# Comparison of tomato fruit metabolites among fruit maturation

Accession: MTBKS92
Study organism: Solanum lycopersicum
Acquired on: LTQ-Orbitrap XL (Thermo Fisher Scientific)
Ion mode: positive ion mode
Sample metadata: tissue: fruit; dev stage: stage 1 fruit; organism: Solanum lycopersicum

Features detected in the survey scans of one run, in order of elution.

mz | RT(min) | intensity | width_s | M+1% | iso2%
235.187 | 69.43 | 3.0e4 | 16 | 25 | -
235.174 | 69.73 | 3.4e4 | 24 | - | -
110.020 | 69.90 | 3.2e4 | 479 | - | -
235.186 | 69.97 | 3.5e4 | 46 | - | -
235.175 | 70.00 | 4.3e4 | 30 | - | -
235.185 | 70.17 | 3.7e4 | 63 | 21 | -
235.176 | 70.38 | 3.5e4 | 26 | - | -
541.281 | 70.75 | 8.2e4 | 409 | - | -
540.947 | 70.91 | 1.4e5 | 1276 | - | -
546.278 | 70.91 | 7.6e4 | 1088 | - | -
235.175 | 70.98 | 4.3e4 | 36 | - | -
540.612 | 71.01 | 1.6e5 | 1476 | - | -
551.853 | 71.04 | 3.6e4 | 1089 | - | -
442.389 | 71.08 | 6.8e4 | 46 | - | -
535.271 | 71.11 | 6.3e4 | 939 | - | -
235.185 | 71.94 | 3.5e4 | 90 | - | -
546.613 | 72.31 | 3.2e4 | 616 | - | -
235.175 | 72.35 | 3.1e4 | 66 | - | -
545.944 | 72.84 | 9.3e4 | 1314 | - | -
235.175 | 72.94 | 3.4e4 | 12 | - | -
235.186 | 73.48 | 3.7e4 | 60 | 22 | -
235.186 | 73.85 | 3.6e4 | 61 | - | -
235.175 | 73.85 | 3.1e4 | 50 | - | -
391.284 | 75.18 | 3.0e5 | 28 | 28 | 4
149.023 | 75.18 | 1.0e5 | 28 | - | -
279.159 | 75.21 | 4.6e4 | 26 | 18 | -
167.034 | 75.28 | 3.3e4 | 34 | - | -
235.176 | 75.99 | 3.0e4 | 32 | - | -
470.420 | 76.48 | 1.2e5 | 26 | 31 | 5
235.185 | 76.48 | 3.1e4 | 24 | - | -
144.982 | 77.03 | 1.3e5 | 388 | - | -
235.185 | 77.09 | 3.2e4 | 38 | - | -
111.020 | 77.50 | 5.1e4 | 1171 | - | -
399.347 | 78.85 | 5.7e4 | 96 | - | -
235.186 | 78.95 | 3.0e4 | 20 | - | -
144.982 | 79.33 | 1.5e5 | 110 | - | -
235.185 | 80.24 | 3.3e4 | 37 | - | -
144.982 | 80.45 | 1.5e5 | 45 | - | -
144.982 | 81.47 | 1.5e5 | 29 | - | -
144.982 | 81.74 | 1.5e5 | 31 | - | -
776.232 | 82.63 | 3.1e4 | 17 | 60 | 35
427.378 | 82.87 | 5.9e4 | 23 | 28 | -
144.982 | 82.91 | 2.0e5 | 60 | - | -
429.298 | 83.45 | 3.1e4 | 631 | - | -
517.350 | 83.49 | 4.7e4 | 724 | - | -
415.282 | 83.59 | 3.2e4 | 665 | - | -
146.980 | 83.72 | 1.2e5 | 258 | - | -
144.982 | 83.75 | 2.7e5 | 10 | - | -
503.334 | 83.75 | 4.8e4 | 1118 | - | -
459.308 | 83.75 | 3.7e4 | 1148 | - | -
591.387 | 83.79 | 6.0e4 | 1075 | - | -
561.376 | 83.79 | 4.9e4 | 1093 | - | -
473.324 | 83.82 | 3.3e4 | 1148 | - | -
635.413 | 84.03 | 4.5e4 | 1112 | - | -
144.982 | 84.09 | 2.2e5 | 10 | - | -
605.402 | 84.09 | 4.5e4 | 1093 | - | -
144.982 | 84.16 | 2.3e5 | 24 | - | -
103.956 | 84.57 | 3.9e4 | 331 | - | -
144.982 | 84.60 | 2.4e5 | 18 | - | -
649.429 | 84.73 | 4.2e4 | 1091 | - | -
144.982 | 84.80 | 2.4e5 | 12 | - | -
1140.655 | 85.20 | 6.4e4 | 1178 | - | -
144.982 | 85.26 | 2.9e5 | 28 | 5 | 45
144.982 | 85.56 | 2.2e5 | 16 | - | -
679.439 | 85.56 | 3.3e4 | 1091 | - | -
144.982 | 85.66 | 2.1e5 | 12 | - | -
547.361 | 85.83 | 5.5e4 | 1126 | - | -
850.251 | 85.89 | 5.0e4 | 14 | 76 | 44
144.982 | 86.45 | 2.1e5 | 84 | - | -
235.185 | 86.68 | 3.4e4 | 41 | 23 | -
636.577 | 87.04 | 3.8e4 | 37 | 41 | -
592.551 | 87.64 | 3.9e4 | 35 | - | -
144.982 | 87.74 | 1.9e5 | 41 | - | -
694.619 | 88.06 | 4.5e4 | 40 | 50 | 11
235.175 | 88.19 | 3.7e4 | 15 | - | -
235.186 | 88.19 | 3.2e4 | 15 | - | -
548.525 | 88.41 | 3.8e4 | 29 | 36 | -
924.270 | 88.45 | 6.0e4 | 13 | 72 | 53
650.593 | 88.48 | 5.8e4 | 39 | - | -
235.175 | 89.13 | 3.0e4 | 33 | - | -
606.567 | 89.23 | 6.6e4 | 35 | - | -
144.982 | 89.29 | 1.7e5 | 19 | - | -
610.184 | 89.32 | 9.6e4 | 15 | 37 | 30
708.635 | 89.55 | 3.2e4 | 41 | 43 | -
144.982 | 89.77 | 1.6e5 | 27 | - | -
680.480 | 89.93 | 7.5e4 | 17 | 42 | 9
663.454 | 89.93 | 6.5e4 | 17 | 44 | -
562.540 | 89.93 | 4.5e4 | 37 | 34 | -
664.609 | 90.26 | 3.9e4 | 41 | - | -
235.175 | 90.26 | 3.7e4 | 46 | - | -
235.186 | 90.26 | 3.0e4 | 6 | - | -
144.982 | 90.32 | 1.7e5 | 29 | - | -
235.176 | 90.77 | 3.9e4 | 16 | - | -
620.582 | 90.93 | 3.3e4 | 44 | 42 | -
144.982 | 91.13 | 1.6e5 | 8 | - | -
998.289 | 91.16 | 3.9e4 | 17 | 74 | 65
144.982 | 92.03 | 1.5e5 | 13 | - | -
235.176 | 92.09 | 3.7e4 | 13 | - | -
144.982 | 92.19 | 1.4e5 | 15 | - | -
684.203 | 92.48 | 4.3e4 | 19 | 45 | 25
